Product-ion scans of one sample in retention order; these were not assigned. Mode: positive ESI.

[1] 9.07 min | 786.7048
88.113, 10 | 184.074, 18 | 208.005, 1 | 392.296, 1 | 395.359, 5 | 489.406, 1 | 508.586, 5 | 601.525, 2 | 606.613, 2 | 645.622, 1 | 685.421, 2 | 699.597, 2 | 768.615, 1 | 768.666, 3 | 784.103, 1 | 786.694, 100.

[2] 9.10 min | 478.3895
88.113, 100 | 478.390, 84.

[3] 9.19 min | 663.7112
327.076, 5 | 383.138, 11 | 439.201, 27 | 495.266, 88 | 551.327, 86 | 564.608, 2 | 576.607, 10 | 605.642, 2 | 607.389, 100 | 663.707, 9.

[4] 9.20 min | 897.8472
207.996, 2 | 690.646, 1 | 712.635, 1 | 792.734, 77 | 838.629, 1 | 897.850, 100.

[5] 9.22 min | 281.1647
84.082, 1 | 121.028, 3 | 122.031, 3 | 123.032, 3 | 149.023, 53 | 150.027, 78 | 151.028, 100 | 205.085, 4 | 206.089, 6 | 207.091, 19 | 281.165, 24.

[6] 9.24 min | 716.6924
59.063, 15 | 153.130, 1 | 601.525, 1 | 699.594, 3 | 716.695, 100.

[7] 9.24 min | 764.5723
102.128, 8 | 184.071, 1 | 343.252, 2 | 343.268, 1 | 464.372, 1 | 465.399, 1 | 492.392, 2 | 492.412, 1 | 521.437, 2 | 521.475, 1 | 575.496, 1 | 579.536, 12 | 623.507, 3 | 663.468, 3 | 679.612, 2 | 681.627, 4 | 682.626, 31 | 702.600, 11 | 702.631, 3 | 704.598, 3 | 706.725, 1 | 764.568, 100.

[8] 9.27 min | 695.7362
59.062, 3 | 132.139, 16 | 339.287, 3 | 578.700, 1 | 580.537, 100 | 594.643, 1 | 608.639, 1 | 636.655, 2 | 637.658, 2 | 637.681, 4 | 661.603, 1 | 695.730, 48.

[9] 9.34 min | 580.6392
59.064, 2 | 282.311, 1 | 301.140, 27 | 302.144, 31 | 312.360, 1 | 517.461, 1 | 534.600, 1 | 562.627, 3 | 563.572, 1 | 580.637, 100.

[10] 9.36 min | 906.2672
147.067, 1 | 207.034, 1 | 221.085, 3 | 267.002, 1 | 281.053, 3 | 283.260, 2 | 295.110, 1 | 311.304, 1 | 326.962, 1 | 341.018, 3 | 355.069, 9 | 429.094, 16 | 503.102, 1 | 503.123, 1 | 618.485, 1 | 628.641, 1 | 717.671, 2 | 818.812, 3 | 847.699, 2 | 870.769, 1 | 889.244, 1 | 906.261, 100.

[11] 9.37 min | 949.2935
59.064, 4 | 184.070, 1 | 581.198, 5 | 657.393, 2 | 745.504, 1 | 855.609, 1 | 867.538, 1 | 867.688, 3 | 872.224, 1 | 889.438, 1 | 889.482, 2 | 889.616, 8 | 890.657, 8 | 896.691, 2 | 913.604, 4 | 922.707, 1 | 922.745, 3 | 924.715, 1 | 946.330, 1 | 949.289, 100.

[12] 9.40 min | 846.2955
184.073, 6 | 221.085, 2 | 295.102, 3 | 352.288, 1 | 369.117, 1 | 369.132, 1 | 567.584, 2 | 568.571, 1 | 660.582, 1 | 661.612, 100 | 846.290, 17.

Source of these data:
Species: Mus musculus
Time: 24 weeks of age
Strain: C57BL/6
Material: dorsal root ganglia
Treatment: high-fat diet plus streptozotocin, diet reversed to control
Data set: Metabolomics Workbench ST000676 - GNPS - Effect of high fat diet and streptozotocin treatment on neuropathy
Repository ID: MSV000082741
